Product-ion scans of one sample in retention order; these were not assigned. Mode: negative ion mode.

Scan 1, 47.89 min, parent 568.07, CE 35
{"msms": [[347.95, 1.00], [303.97, 0.15], [207.03, 0.13], [521.12, 0.07], [522.05, 0.05], [500.68, 0.05], [349.05, 0.03], [498.94, 0.03], [506.03, 0.03], [432.75, 0.02]]}

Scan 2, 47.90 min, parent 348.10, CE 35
{"msms": [[304.01, 1.00], [206.99, 0.96], [290.84, 0.28], [304.96, 0.21], [208.03, 0.12], [292.90, 0.04], [291.92, 0.03], [305.98, 0.02]]}

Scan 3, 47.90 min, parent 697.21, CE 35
{"msms": [[347.85, 1.00], [593.10, 0.96], [619.12, 0.81], [640.60, 0.74], [599.22, 0.57], [600.28, 0.52], [638.53, 0.44], [207.00, 0.38], [653.95, 0.35], [538.02, 0.34]]}

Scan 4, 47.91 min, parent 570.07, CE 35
{"msms": [[347.86, 1.00], [348.99, 0.24], [304.04, 0.12], [523.80, 0.09], [207.01, 0.08], [502.82, 0.07], [524.93, 0.06], [500.95, 0.06], [500.24, 0.05], [350.09, 0.04]]}

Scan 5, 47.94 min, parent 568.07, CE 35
{"msms": [[347.83, 1.00], [207.05, 0.16], [304.09, 0.15], [218.89, 0.06], [508.81, 0.06], [521.77, 0.05], [500.86, 0.04], [510.89, 0.03], [432.93, 0.03], [524.74, 0.03]]}

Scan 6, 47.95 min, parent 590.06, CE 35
{"msms": [[522.91, 1.00], [531.87, 0.93], [448.89, 0.86], [304.20, 0.78], [207.06, 0.50], [544.14, 0.31], [544.91, 0.20], [533.16, 0.18], [496.69, 0.17], [305.21, 0.16]]}

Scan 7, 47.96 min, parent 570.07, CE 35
{"msms": [[347.86, 1.00], [349.00, 0.44], [304.02, 0.20], [207.02, 0.15], [523.69, 0.15], [500.82, 0.12], [502.80, 0.11], [349.99, 0.10], [347.16, 0.09], [524.56, 0.08]]}

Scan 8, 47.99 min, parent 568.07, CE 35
{"msms": [[347.79, 1.00], [207.00, 0.23], [304.10, 0.10], [500.33, 0.08], [521.68, 0.07], [348.71, 0.05], [498.85, 0.04], [524.97, 0.03], [416.81, 0.03], [520.64, 0.02]]}

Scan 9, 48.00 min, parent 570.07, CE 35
{"msms": [[347.83, 1.00], [207.02, 0.21], [348.89, 0.21], [304.11, 0.17], [500.68, 0.12], [523.85, 0.10], [349.94, 0.06], [502.62, 0.05], [523.01, 0.05], [524.87, 0.04]]}

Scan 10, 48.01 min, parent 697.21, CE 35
{"msms": [[618.92, 1.00], [592.92, 0.87], [347.92, 0.84], [599.33, 0.69], [653.14, 0.60], [640.72, 0.60], [538.07, 0.51], [651.19, 0.45], [207.01, 0.42], [650.31, 0.36]]}

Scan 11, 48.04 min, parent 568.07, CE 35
{"msms": [[347.91, 1.00], [304.01, 0.20], [207.01, 0.20], [500.69, 0.09], [521.94, 0.06], [506.28, 0.05], [218.79, 0.03], [508.82, 0.03], [432.87, 0.03], [325.02, 0.03]]}

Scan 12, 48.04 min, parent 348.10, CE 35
{"msms": [[206.96, 1.00], [303.99, 0.95], [290.91, 0.27], [305.08, 0.20], [208.07, 0.10], [291.95, 0.02], [280.93, 0.01], [292.89, 0.01]]}

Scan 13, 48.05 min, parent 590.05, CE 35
{"msms": [[448.78, 1.00], [522.80, 0.66], [304.14, 0.61], [531.97, 0.46], [206.99, 0.46], [542.22, 0.24], [544.97, 0.21], [532.91, 0.18], [449.84, 0.18], [452.74, 0.16]]}

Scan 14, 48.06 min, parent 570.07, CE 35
{"msms": [[347.82, 1.00], [349.00, 0.38], [207.01, 0.19], [502.74, 0.17], [304.08, 0.14], [349.98, 0.13], [523.93, 0.10], [522.99, 0.08], [305.16, 0.05], [220.86, 0.04]]}

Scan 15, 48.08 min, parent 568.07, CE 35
{"msms": [[347.83, 1.00], [206.96, 0.23], [304.10, 0.15], [501.13, 0.05], [508.71, 0.05], [521.88, 0.04], [218.98, 0.03], [521.12, 0.03], [523.03, 0.03], [506.30, 0.03]]}

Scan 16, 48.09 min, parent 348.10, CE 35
{"msms": [[206.95, 1.00], [304.07, 0.97], [290.90, 0.25], [304.97, 0.19], [208.03, 0.14], [291.96, 0.03], [306.02, 0.01], [292.90, 0.01], [320.80, 0.01]]}

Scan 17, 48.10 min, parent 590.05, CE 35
{"msms": [[448.82, 1.00], [531.84, 0.82], [522.88, 0.73], [304.21, 0.71], [207.14, 0.49], [449.78, 0.28], [520.71, 0.23], [521.75, 0.17], [543.82, 0.17], [304.99, 0.15]]}

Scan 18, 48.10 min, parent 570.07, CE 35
{"msms": [[347.92, 1.00], [348.88, 0.32], [206.91, 0.20], [524.01, 0.13], [304.04, 0.13], [349.74, 0.13], [525.01, 0.07], [502.04, 0.05], [500.63, 0.05], [304.96, 0.04]]}

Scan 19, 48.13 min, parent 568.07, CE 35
{"msms": [[347.79, 1.00], [207.04, 0.20], [304.06, 0.15], [509.94, 0.03], [521.64, 0.03], [498.30, 0.03], [520.74, 0.02], [506.19, 0.02], [218.78, 0.02], [522.94, 0.02]]}

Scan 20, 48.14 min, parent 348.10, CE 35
{"msms": [[206.95, 1.00], [304.05, 0.91], [291.00, 0.24], [305.02, 0.19], [207.97, 0.11], [280.90, 0.02], [292.86, 0.02], [208.93, 0.02], [291.92, 0.01]]}

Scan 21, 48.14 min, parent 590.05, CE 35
{"msms": [[207.12, 1.00], [522.79, 0.88], [304.14, 0.85], [448.86, 0.82], [531.90, 0.55], [533.03, 0.16], [520.52, 0.15], [208.08, 0.12], [572.00, 0.10], [542.86, 0.10]]}

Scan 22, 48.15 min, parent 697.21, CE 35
{"msms": [[599.43, 1.00], [592.90, 0.93], [347.90, 0.85], [538.04, 0.84], [653.00, 0.83], [593.91, 0.55], [640.86, 0.54], [619.06, 0.39], [600.34, 0.34], [650.10, 0.27]]}

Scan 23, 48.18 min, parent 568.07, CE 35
{"msms": [[347.91, 1.00], [303.98, 0.22], [207.07, 0.15], [500.78, 0.05], [219.06, 0.05], [498.78, 0.04], [348.85, 0.04], [500.13, 0.04], [304.59, 0.04], [522.95, 0.03]]}

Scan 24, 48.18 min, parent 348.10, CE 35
{"msms": [[303.96, 1.00], [207.02, 0.97], [290.83, 0.26], [304.98, 0.21], [208.09, 0.11], [291.91, 0.03], [292.93, 0.01]]}

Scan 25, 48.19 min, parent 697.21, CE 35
{"msms": [[599.49, 1.00], [347.85, 0.90], [592.96, 0.67], [618.88, 0.64], [640.62, 0.50], [601.37, 0.38], [537.98, 0.38], [652.99, 0.36], [560.35, 0.33], [600.40, 0.32]]}

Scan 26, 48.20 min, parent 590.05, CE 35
{"msms": [[448.83, 1.00], [522.78, 0.85], [532.00, 0.70], [303.96, 0.67], [207.02, 0.50], [520.67, 0.22], [541.77, 0.21], [450.01, 0.17], [542.85, 0.16], [496.72, 0.15]]}

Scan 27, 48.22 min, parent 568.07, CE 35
{"msms": [[347.81, 1.00], [207.08, 0.19], [304.14, 0.13], [500.56, 0.06], [521.59, 0.05], [348.79, 0.05], [510.85, 0.03], [499.47, 0.03], [218.99, 0.02], [161.03, 0.02]]}

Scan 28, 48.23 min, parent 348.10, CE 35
{"msms": [[304.05, 1.00], [206.95, 0.95], [290.91, 0.27], [304.98, 0.21], [208.01, 0.11], [293.01, 0.02], [291.87, 0.02], [209.07, 0.01], [306.08, 0.01], [320.84, 0.01]]}

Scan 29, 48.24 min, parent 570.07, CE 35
{"msms": [[347.77, 1.00], [348.87, 0.22], [207.01, 0.21], [304.18, 0.15], [523.78, 0.14], [349.85, 0.08], [524.72, 0.06], [522.58, 0.05], [500.76, 0.05], [503.04, 0.05]]}

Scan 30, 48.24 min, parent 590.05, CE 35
{"msms": [[522.85, 1.00], [304.13, 1.00], [448.95, 1.00], [206.97, 0.98], [531.86, 0.75], [305.17, 0.30], [545.99, 0.27], [532.93, 0.19], [541.78, 0.18], [208.17, 0.14]]}

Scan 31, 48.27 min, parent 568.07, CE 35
{"msms": [[347.88, 1.00], [207.04, 0.20], [304.06, 0.17], [521.81, 0.07], [508.83, 0.05], [500.59, 0.04], [349.05, 0.04], [416.33, 0.03], [520.80, 0.03], [218.85, 0.03]]}

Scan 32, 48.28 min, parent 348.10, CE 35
{"msms": [[207.01, 1.00], [304.01, 0.99], [290.85, 0.28], [304.99, 0.19], [208.00, 0.11], [291.95, 0.03], [292.94, 0.02], [209.04, 0.01], [306.00, 0.01], [280.98, 0.01]]}

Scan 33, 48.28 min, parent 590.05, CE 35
{"msms": [[522.81, 1.00], [448.80, 0.77], [304.13, 0.59], [531.96, 0.51], [207.05, 0.45], [305.10, 0.19], [520.68, 0.16], [541.91, 0.10], [544.69, 0.10], [547.31, 0.09]]}

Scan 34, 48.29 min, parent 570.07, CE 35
{"msms": [[347.82, 1.00], [348.90, 0.38], [525.00, 0.22], [207.10, 0.21], [523.76, 0.20], [304.16, 0.15], [500.83, 0.11], [502.98, 0.07], [501.73, 0.07], [349.88, 0.06]]}

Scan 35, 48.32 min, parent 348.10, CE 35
{"msms": [[304.06, 1.00], [206.97, 0.90], [290.89, 0.25], [305.08, 0.20], [208.00, 0.12], [291.97, 0.02], [306.07, 0.01], [293.02, 0.01], [209.11, 0.01]]}

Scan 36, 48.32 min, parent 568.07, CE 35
{"msms": [[347.91, 1.00], [207.02, 0.20], [304.03, 0.16], [500.23, 0.05], [522.01, 0.03], [218.73, 0.03], [432.81, 0.03], [522.65, 0.03], [521.38, 0.03], [525.15, 0.03]]}

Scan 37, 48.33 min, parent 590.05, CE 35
{"msms": [[448.93, 1.00], [531.97, 0.93], [303.99, 0.81], [207.05, 0.76], [522.92, 0.74], [533.03, 0.26], [522.29, 0.19], [305.04, 0.17], [541.67, 0.17], [520.34, 0.16]]}

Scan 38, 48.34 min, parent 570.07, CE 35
{"msms": [[347.84, 1.00], [348.99, 0.33], [525.08, 0.28], [207.02, 0.17], [303.95, 0.16], [523.91, 0.13], [526.19, 0.12], [350.00, 0.11], [502.69, 0.10], [500.78, 0.08]]}

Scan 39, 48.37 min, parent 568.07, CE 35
{"msms": [[347.94, 1.00], [207.00, 0.25], [304.09, 0.25], [348.95, 0.07], [500.84, 0.07], [521.33, 0.07], [525.27, 0.06], [506.10, 0.05], [500.04, 0.03], [499.03, 0.03]]}

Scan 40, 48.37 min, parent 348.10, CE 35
{"msms": [[304.04, 1.00], [206.97, 0.97], [290.88, 0.28], [305.01, 0.21], [208.07, 0.12], [292.86, 0.05], [291.89, 0.03], [306.00, 0.02], [208.95, 0.02], [320.87, 0.01]]}

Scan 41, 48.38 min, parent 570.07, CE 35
{"msms": [[347.84, 1.00], [348.85, 0.31], [525.06, 0.28], [207.09, 0.17], [304.15, 0.15], [526.15, 0.11], [523.83, 0.11], [349.81, 0.08], [522.97, 0.06], [502.93, 0.06]]}

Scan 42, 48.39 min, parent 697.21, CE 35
{"msms": [[599.49, 1.00], [347.85, 0.99], [593.01, 0.52], [618.96, 0.44], [600.44, 0.40], [538.05, 0.39], [653.06, 0.36], [638.69, 0.33], [640.81, 0.24], [629.75, 0.24]]}

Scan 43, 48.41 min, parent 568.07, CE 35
{"msms": [[347.92, 1.00], [304.07, 0.20], [207.10, 0.15], [525.28, 0.13], [348.99, 0.04], [500.80, 0.04], [218.98, 0.04], [524.40, 0.03], [499.36, 0.03], [521.94, 0.03]]}

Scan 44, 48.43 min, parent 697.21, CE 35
{"msms": [[599.26, 1.00], [347.89, 0.88], [593.02, 0.75], [619.10, 0.66], [651.20, 0.52], [640.55, 0.41], [537.97, 0.38], [600.48, 0.37], [581.92, 0.33], [650.22, 0.33]]}

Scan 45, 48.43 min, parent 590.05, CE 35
{"msms": [[448.84, 1.00], [531.94, 0.67], [206.92, 0.66], [304.04, 0.64], [522.83, 0.39], [449.96, 0.28], [522.19, 0.26], [532.89, 0.17], [545.03, 0.14], [544.02, 0.14]]}

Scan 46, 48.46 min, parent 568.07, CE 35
{"msms": [[347.77, 1.00], [525.15, 0.17], [304.02, 0.14], [206.90, 0.14], [348.77, 0.05], [467.19, 0.05], [521.66, 0.04], [218.90, 0.04], [508.68, 0.04], [500.78, 0.02]]}

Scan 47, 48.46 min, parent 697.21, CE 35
{"msms": [[592.90, 1.00], [347.95, 0.83], [653.04, 0.72], [599.34, 0.64], [537.92, 0.53], [662.94, 0.49], [601.37, 0.47], [640.77, 0.46], [619.01, 0.45], [600.34, 0.36]]}

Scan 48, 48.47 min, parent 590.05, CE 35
{"msms": [[448.89, 1.00], [531.97, 0.83], [522.87, 0.82], [303.95, 0.81], [207.03, 0.63], [520.04, 0.30], [208.06, 0.25], [449.96, 0.23], [544.92, 0.19], [304.95, 0.19]]}

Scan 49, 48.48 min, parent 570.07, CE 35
{"msms": [[347.86, 1.00], [525.06, 0.57], [348.92, 0.20], [526.24, 0.18], [523.85, 0.15], [207.07, 0.13], [303.98, 0.13], [467.18, 0.11], [349.95, 0.09], [502.92, 0.09]]}

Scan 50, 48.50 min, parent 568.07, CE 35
{"msms": [[347.85, 1.00], [525.22, 0.25], [304.07, 0.17], [207.08, 0.16], [467.22, 0.11], [498.78, 0.07], [520.83, 0.05], [218.79, 0.05], [521.73, 0.05], [501.02, 0.04]]}

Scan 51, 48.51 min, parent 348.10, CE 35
{"msms": [[206.97, 1.00], [304.03, 0.92], [290.83, 0.25], [305.04, 0.22], [208.08, 0.12], [291.97, 0.02], [306.02, 0.02], [320.91, 0.01], [293.00, 0.01], [280.93, 0.01]]}

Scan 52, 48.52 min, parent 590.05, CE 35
{"msms": [[448.94, 1.00], [522.72, 0.67], [531.80, 0.64], [207.01, 0.58], [304.16, 0.46], [520.02, 0.25], [542.82, 0.16], [532.85, 0.16], [520.86, 0.15], [208.16, 0.13]]}

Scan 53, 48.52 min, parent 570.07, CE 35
{"msms": [[525.06, 1.00], [347.87, 0.68], [348.92, 0.30], [526.13, 0.26], [207.00, 0.20], [467.03, 0.19], [349.87, 0.15], [304.02, 0.14], [523.95, 0.13], [502.86, 0.09]]}

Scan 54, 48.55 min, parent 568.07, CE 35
{"msms": [[347.96, 1.00], [525.17, 0.25], [304.10, 0.22], [207.00, 0.22], [467.12, 0.20], [522.19, 0.10], [500.67, 0.08], [218.86, 0.07], [521.07, 0.06], [348.92, 0.05]]}

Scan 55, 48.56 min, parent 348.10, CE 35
{"msms": [[206.98, 1.00], [304.05, 0.98], [290.94, 0.28], [305.01, 0.19], [208.01, 0.11], [291.91, 0.03], [280.94, 0.01], [209.02, 0.01]]}

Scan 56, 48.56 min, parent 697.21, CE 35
{"msms": [[347.94, 1.00], [599.32, 0.85], [592.90, 0.78], [650.28, 0.73], [652.99, 0.72], [593.98, 0.59], [619.06, 0.56], [640.77, 0.42], [620.04, 0.36], [207.09, 0.36]]}

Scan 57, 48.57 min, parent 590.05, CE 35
{"msms": [[304.10, 1.00], [448.89, 0.82], [206.89, 0.63], [522.84, 0.61], [531.98, 0.33], [449.95, 0.29], [541.83, 0.19], [520.30, 0.16], [305.13, 0.13], [545.08, 0.12]]}

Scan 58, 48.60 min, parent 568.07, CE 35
{"msms": [[347.81, 1.00], [467.10, 0.26], [207.00, 0.18], [303.99, 0.17], [525.16, 0.15], [498.85, 0.06], [407.29, 0.06], [508.58, 0.04], [506.17, 0.04], [548.91, 0.03]]}

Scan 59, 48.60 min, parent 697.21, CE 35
{"msms": [[347.89, 1.00], [599.38, 0.78], [618.83, 0.60], [653.11, 0.55], [640.59, 0.52], [593.17, 0.47], [653.88, 0.24], [559.43, 0.21], [600.45, 0.19], [494.24, 0.19]]}

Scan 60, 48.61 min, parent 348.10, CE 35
{"msms": [[304.00, 1.00], [206.97, 0.96], [290.85, 0.25], [305.13, 0.19], [208.07, 0.12], [291.84, 0.02], [292.91, 0.01], [306.03, 0.01], [320.91, 0.01]]}

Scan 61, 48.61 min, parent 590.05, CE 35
{"msms": [[304.01, 1.00], [448.86, 1.00], [531.91, 0.89], [522.85, 0.76], [207.12, 0.66], [305.17, 0.24], [532.88, 0.22], [542.79, 0.22], [520.48, 0.21], [449.96, 0.19]]}

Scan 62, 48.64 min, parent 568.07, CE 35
{"msms": [[347.92, 1.00], [206.97, 0.17], [304.15, 0.14], [467.25, 0.11], [525.13, 0.11], [348.94, 0.06], [521.91, 0.05], [500.77, 0.05], [498.67, 0.05], [425.23, 0.03]]}

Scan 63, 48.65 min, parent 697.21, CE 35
{"msms": [[599.31, 1.00], [593.00, 0.88], [348.01, 0.81], [649.97, 0.68], [619.04, 0.58], [600.41, 0.54], [652.88, 0.54], [537.97, 0.50], [207.02, 0.39], [640.65, 0.38]]}

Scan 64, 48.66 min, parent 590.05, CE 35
{"msms": [[448.83, 1.00], [304.13, 0.86], [531.79, 0.68], [522.30, 0.61], [523.05, 0.58], [207.04, 0.40], [541.75, 0.18], [305.11, 0.17], [542.62, 0.17], [532.90, 0.13]]}

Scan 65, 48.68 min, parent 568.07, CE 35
{"msms": [[347.79, 1.00], [206.99, 0.26], [304.11, 0.14], [466.95, 0.10], [506.41, 0.06], [348.79, 0.05], [407.13, 0.05], [525.27, 0.05], [520.86, 0.04], [521.66, 0.04]]}

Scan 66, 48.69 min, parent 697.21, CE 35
{"msms": [[599.36, 1.00], [619.34, 0.59], [593.06, 0.56], [347.87, 0.48], [600.33, 0.36], [653.06, 0.34], [640.80, 0.32], [304.10, 0.24], [654.17, 0.24], [677.67, 0.20]]}

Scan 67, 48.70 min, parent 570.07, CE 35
{"msms": [[347.86, 1.00], [348.87, 0.29], [525.16, 0.22], [304.09, 0.20], [207.14, 0.20], [467.08, 0.16], [523.81, 0.11], [349.91, 0.08], [502.86, 0.05], [220.86, 0.05]]}

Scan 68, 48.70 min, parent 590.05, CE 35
{"msms": [[448.82, 1.00], [522.09, 0.81], [522.83, 0.77], [303.97, 0.68], [206.96, 0.62], [531.86, 0.54], [520.46, 0.23], [542.02, 0.21], [532.91, 0.16], [449.85, 0.12]]}

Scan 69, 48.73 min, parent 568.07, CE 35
{"msms": [[347.87, 1.00], [206.96, 0.21], [304.09, 0.18], [521.75, 0.08], [218.86, 0.04], [500.69, 0.04], [522.58, 0.03], [521.11, 0.03], [349.01, 0.03], [431.60, 0.02]]}

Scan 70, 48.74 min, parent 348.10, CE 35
{"msms": [[206.98, 1.00], [304.04, 0.93], [290.85, 0.27], [305.13, 0.20], [208.08, 0.11], [292.98, 0.04], [291.86, 0.02], [306.11, 0.01], [208.93, 0.01], [281.00, 0.01]]}

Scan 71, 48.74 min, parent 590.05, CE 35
{"msms": [[522.06, 1.00], [448.85, 0.80], [522.95, 0.70], [303.97, 0.66], [532.03, 0.58], [207.08, 0.48], [449.94, 0.21], [543.86, 0.14], [541.76, 0.08], [520.57, 0.07]]}

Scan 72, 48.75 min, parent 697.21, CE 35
{"msms": [[599.35, 1.00], [347.87, 0.96], [592.89, 0.86], [537.94, 0.58], [619.01, 0.48], [640.83, 0.46], [638.69, 0.39], [600.49, 0.38], [652.95, 0.38], [601.48, 0.26]]}

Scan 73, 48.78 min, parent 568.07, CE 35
{"msms": [[348.02, 1.00], [207.10, 0.15], [304.10, 0.10], [521.86, 0.08], [347.40, 0.08], [500.61, 0.07], [348.90, 0.05], [507.14, 0.04], [548.97, 0.03], [498.76, 0.03]]}

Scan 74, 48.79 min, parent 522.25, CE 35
{"msms": [[325.12, 1.00], [293.21, 0.19], [326.19, 0.16], [464.83, 0.13], [294.18, 0.05], [279.00, 0.04], [475.10, 0.03], [476.04, 0.02], [249.18, 0.02], [476.82, 0.01]]}

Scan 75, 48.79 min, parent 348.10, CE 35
{"msms": [[207.01, 1.00], [303.98, 1.00], [290.83, 0.30], [305.00, 0.20], [208.03, 0.12], [291.84, 0.03], [292.83, 0.03], [280.90, 0.02], [209.13, 0.01], [320.95, 0.01]]}

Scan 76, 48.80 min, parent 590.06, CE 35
{"msms": [[448.89, 1.00], [522.03, 0.84], [522.72, 0.80], [531.99, 0.75], [304.04, 0.65], [206.91, 0.49], [542.95, 0.25], [520.14, 0.15], [460.87, 0.10], [523.36, 0.10]]}

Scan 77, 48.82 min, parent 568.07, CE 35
{"msms": [[347.83, 1.00], [206.93, 0.17], [304.10, 0.16], [521.94, 0.05], [511.03, 0.05], [549.17, 0.05], [348.79, 0.04], [498.78, 0.04], [415.77, 0.04], [548.15, 0.04]]}

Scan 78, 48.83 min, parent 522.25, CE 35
{"msms": [[325.15, 1.00], [464.79, 0.31], [293.10, 0.28], [326.22, 0.27], [475.08, 0.06], [294.17, 0.05], [281.44, 0.05], [476.03, 0.04], [465.50, 0.03], [276.70, 0.03]]}

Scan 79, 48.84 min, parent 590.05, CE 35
{"msms": [[531.89, 1.00], [522.08, 0.99], [448.92, 0.94], [522.96, 0.89], [304.05, 0.74], [206.93, 0.49], [449.93, 0.24], [542.68, 0.18], [532.81, 0.16], [462.77, 0.16]]}

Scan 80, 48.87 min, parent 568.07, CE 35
{"msms": [[347.88, 1.00], [207.02, 0.26], [304.14, 0.23], [521.89, 0.09], [498.87, 0.05], [349.12, 0.05], [500.66, 0.04], [522.71, 0.04], [510.50, 0.03], [507.38, 0.03]]}

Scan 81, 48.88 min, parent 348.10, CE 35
{"msms": [[303.99, 1.00], [207.01, 0.99], [290.86, 0.31], [305.00, 0.16], [208.10, 0.11], [292.79, 0.05], [306.01, 0.03], [291.86, 0.03], [209.10, 0.03], [280.85, 0.02]]}

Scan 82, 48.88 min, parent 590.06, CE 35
{"msms": [[531.99, 1.00], [304.11, 0.88], [448.89, 0.77], [207.09, 0.65], [523.07, 0.64], [522.25, 0.61], [449.90, 0.31], [542.77, 0.16], [520.21, 0.13], [521.34, 0.12]]}

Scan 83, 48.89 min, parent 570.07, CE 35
{"msms": [[347.77, 1.00], [348.95, 0.33], [206.99, 0.22], [303.98, 0.15], [523.77, 0.15], [502.80, 0.11], [500.73, 0.10], [349.96, 0.09], [524.85, 0.07], [510.97, 0.07]]}

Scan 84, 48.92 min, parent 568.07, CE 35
{"msms": [[347.91, 1.00], [207.03, 0.19], [304.03, 0.16], [347.27, 0.07], [521.18, 0.06], [500.10, 0.05], [508.81, 0.05], [483.90, 0.04], [218.87, 0.04], [521.83, 0.03]]}

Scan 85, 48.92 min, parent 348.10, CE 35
{"msms": [[206.94, 1.00], [304.02, 0.97], [290.84, 0.30], [305.02, 0.20], [208.05, 0.14], [291.91, 0.02], [306.09, 0.01], [292.86, 0.01], [281.04, 0.01], [209.03, 0.01]]}

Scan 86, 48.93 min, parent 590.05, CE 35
{"msms": [[448.95, 1.00], [304.09, 1.00], [531.84, 0.80], [522.95, 0.72], [206.96, 0.72], [522.14, 0.32], [542.71, 0.19], [533.06, 0.19], [541.89, 0.17], [520.78, 0.16]]}

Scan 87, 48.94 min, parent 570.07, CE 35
{"msms": [[347.85, 1.00], [348.93, 0.33], [207.02, 0.24], [350.02, 0.19], [523.94, 0.15], [304.06, 0.14], [502.71, 0.09], [500.76, 0.07], [523.21, 0.05], [511.06, 0.04]]}

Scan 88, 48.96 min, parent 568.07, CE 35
{"msms": [[347.85, 1.00], [206.99, 0.24], [304.11, 0.17], [218.91, 0.06], [521.90, 0.05], [348.84, 0.05], [500.82, 0.05], [506.18, 0.04], [325.00, 0.04], [510.65, 0.03]]}

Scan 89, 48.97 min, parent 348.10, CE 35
{"msms": [[206.99, 1.00], [304.00, 1.00], [290.89, 0.27], [305.00, 0.20], [208.01, 0.12], [291.92, 0.03], [292.91, 0.01], [280.95, 0.01], [306.05, 0.01]]}

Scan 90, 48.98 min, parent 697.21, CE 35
{"msms": [[599.40, 1.00], [347.98, 1.00], [593.01, 0.60], [619.13, 0.39], [207.16, 0.35], [640.73, 0.34], [537.80, 0.32], [653.12, 0.29], [620.05, 0.27], [581.83, 0.25]]}

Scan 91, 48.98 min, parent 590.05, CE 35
{"msms": [[448.97, 1.00], [531.91, 0.91], [304.05, 0.78], [522.77, 0.75], [207.06, 0.73], [544.13, 0.25], [541.76, 0.19], [542.77, 0.18], [545.14, 0.14], [533.03, 0.13]]}

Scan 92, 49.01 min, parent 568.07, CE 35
{"msms": [[347.80, 1.00], [207.02, 0.21], [304.13, 0.15], [521.92, 0.05], [500.95, 0.04], [510.59, 0.04], [348.86, 0.04], [521.28, 0.03], [305.14, 0.03], [508.61, 0.03]]}

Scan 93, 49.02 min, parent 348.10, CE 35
{"msms": [[206.98, 1.00], [304.04, 0.97], [290.89, 0.26], [305.03, 0.20], [208.07, 0.12], [292.92, 0.03], [291.97, 0.03], [281.00, 0.01]]}

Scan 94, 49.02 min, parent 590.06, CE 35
{"msms": [[448.87, 1.00], [531.89, 0.88], [206.96, 0.76], [522.65, 0.65], [304.07, 0.55], [533.01, 0.21], [541.79, 0.18], [207.83, 0.18], [520.33, 0.16], [545.88, 0.13]]}

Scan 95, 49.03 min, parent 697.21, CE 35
{"msms": [[347.84, 1.00], [619.07, 0.91], [593.13, 0.90], [651.19, 0.65], [537.94, 0.54], [599.40, 0.49], [207.12, 0.48], [653.17, 0.47], [640.77, 0.43], [594.18, 0.39]]}

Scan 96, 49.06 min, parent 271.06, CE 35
{"msms": [[150.95, 1.00], [177.03, 0.10], [151.88, 0.06], [165.06, 0.04], [106.93, 0.02], [118.98, 0.02], [227.06, 0.02], [125.07, 0.02], [92.91, 0.01], [253.24, 0.01]]}

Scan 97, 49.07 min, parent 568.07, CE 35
{"msms": [[347.85, 1.00], [304.03, 0.18], [207.07, 0.15], [500.83, 0.06], [521.38, 0.06], [522.45, 0.05], [348.98, 0.04], [499.25, 0.03], [506.17, 0.03], [508.98, 0.02]]}

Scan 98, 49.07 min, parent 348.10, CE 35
{"msms": [[303.97, 1.00], [207.00, 0.97], [290.89, 0.27], [304.99, 0.17], [208.02, 0.14], [291.99, 0.02], [292.98, 0.02], [306.03, 0.01]]}

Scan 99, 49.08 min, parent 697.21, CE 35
{"msms": [[347.86, 1.00], [592.93, 0.69], [599.36, 0.67], [653.07, 0.49], [619.01, 0.43], [651.68, 0.38], [600.34, 0.36], [640.69, 0.35], [601.35, 0.33], [593.89, 0.28]]}

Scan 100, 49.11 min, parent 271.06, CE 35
{"msms": [[150.98, 1.00], [176.94, 0.17], [151.90, 0.06], [107.01, 0.04], [164.96, 0.03], [118.92, 0.03], [227.07, 0.02], [125.12, 0.01], [177.97, 0.01]]}

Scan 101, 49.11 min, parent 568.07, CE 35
{"msms": [[347.93, 1.00], [207.03, 0.27], [304.03, 0.13], [218.85, 0.07], [501.05, 0.05], [522.06, 0.05], [432.57, 0.04], [510.95, 0.03], [523.17, 0.03], [520.27, 0.02]]}

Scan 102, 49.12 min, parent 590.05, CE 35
{"msms": [[448.82, 1.00], [304.11, 0.85], [522.78, 0.72], [207.08, 0.72], [531.82, 0.71], [544.85, 0.23], [522.07, 0.22], [543.74, 0.17], [541.85, 0.16], [532.93, 0.15]]}

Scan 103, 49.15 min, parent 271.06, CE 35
{"msms": [[150.93, 1.00], [176.91, 0.14], [151.98, 0.08], [165.00, 0.04], [226.93, 0.03], [107.04, 0.03], [119.05, 0.02], [124.97, 0.02], [93.04, 0.02], [177.92, 0.01]]}

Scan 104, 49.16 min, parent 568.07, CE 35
{"msms": [[347.84, 1.00], [206.98, 0.20], [304.09, 0.18], [521.89, 0.07], [500.82, 0.06], [522.92, 0.04], [506.23, 0.03], [482.73, 0.02], [304.95, 0.02], [536.23, 0.02]]}

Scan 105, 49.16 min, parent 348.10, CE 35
{"msms": [[206.98, 1.00], [304.05, 0.98], [290.89, 0.25], [304.99, 0.19], [208.02, 0.11], [292.92, 0.02], [291.97, 0.02], [306.08, 0.02], [280.98, 0.01], [208.99, 0.01]]}

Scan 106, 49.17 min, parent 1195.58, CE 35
{"msms": [[1063.37, 1.00], [1064.39, 0.73], [1033.28, 0.27], [1034.34, 0.18], [901.32, 0.12], [902.27, 0.08], [740.29, 0.03], [739.24, 0.03], [1147.68, 0.02], [1114.87, 0.02]]}

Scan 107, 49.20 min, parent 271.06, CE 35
{"msms": [[150.94, 1.00], [176.97, 0.13], [151.97, 0.06], [164.95, 0.04], [118.95, 0.03], [106.92, 0.03], [227.01, 0.02], [92.86, 0.02], [177.96, 0.01], [124.96, 0.01]]}

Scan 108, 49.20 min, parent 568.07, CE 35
{"msms": [[347.84, 1.00], [207.03, 0.21], [304.09, 0.17], [521.80, 0.06], [523.12, 0.05], [348.82, 0.03], [498.61, 0.03], [506.26, 0.03], [511.05, 0.03], [525.10, 0.03]]}

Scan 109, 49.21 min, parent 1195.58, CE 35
{"msms": [[1063.38, 1.00], [1064.49, 0.56], [1033.50, 0.28], [901.26, 0.11], [1034.47, 0.10], [902.46, 0.05], [739.43, 0.03], [1032.80, 0.03], [1148.14, 0.02], [740.33, 0.02]]}

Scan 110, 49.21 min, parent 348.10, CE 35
{"msms": [[206.98, 1.00], [303.97, 0.99], [290.86, 0.27], [304.98, 0.17], [207.99, 0.09], [292.80, 0.04], [291.91, 0.04], [305.97, 0.02], [209.05, 0.02], [281.03, 0.01]]}

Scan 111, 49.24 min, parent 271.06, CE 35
{"msms": [[150.96, 1.00], [176.99, 0.15], [151.94, 0.07], [165.09, 0.04], [119.06, 0.03], [106.97, 0.02], [227.01, 0.02], [177.92, 0.02], [125.02, 0.01], [92.92, 0.01]]}

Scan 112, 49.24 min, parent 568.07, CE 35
{"msms": [[347.83, 1.00], [207.03, 0.14], [304.02, 0.14], [500.71, 0.08], [498.42, 0.08], [521.22, 0.07], [499.59, 0.04], [348.96, 0.04], [508.57, 0.04], [218.85, 0.04]]}

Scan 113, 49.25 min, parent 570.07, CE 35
{"msms": [[347.82, 1.00], [348.92, 0.29], [207.06, 0.24], [304.02, 0.18], [523.91, 0.13], [502.36, 0.13], [524.93, 0.11], [510.82, 0.06], [305.01, 0.06], [221.07, 0.05]]}

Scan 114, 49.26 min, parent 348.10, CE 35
{"msms": [[303.99, 1.00], [207.01, 0.99], [290.82, 0.27], [305.04, 0.20], [208.05, 0.13], [292.75, 0.03], [291.78, 0.03], [281.00, 0.02], [209.12, 0.01], [306.07, 0.01]]}

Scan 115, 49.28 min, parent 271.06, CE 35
{"msms": [[150.89, 1.00], [176.87, 0.11], [151.90, 0.07], [165.01, 0.03], [106.99, 0.03], [119.06, 0.02], [177.97, 0.02], [227.04, 0.01], [124.92, 0.01], [93.04, 0.01]]}

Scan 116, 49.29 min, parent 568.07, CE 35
{"msms": [[347.86, 1.00], [207.02, 0.19], [304.12, 0.12], [521.83, 0.07], [219.05, 0.04], [506.26, 0.03], [524.53, 0.03], [511.09, 0.03], [520.87, 0.03], [432.77, 0.02]]}

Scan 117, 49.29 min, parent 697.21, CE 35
{"msms": [[347.83, 1.00], [599.46, 0.96], [593.18, 0.78], [618.85, 0.74], [650.11, 0.49], [652.95, 0.49], [640.87, 0.46], [600.31, 0.42], [560.35, 0.37], [651.75, 0.26]]}

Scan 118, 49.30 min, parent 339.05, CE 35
{"msms": [[271.01, 1.00], [272.09, 0.16], [280.95, 0.05], [293.02, 0.03]]}
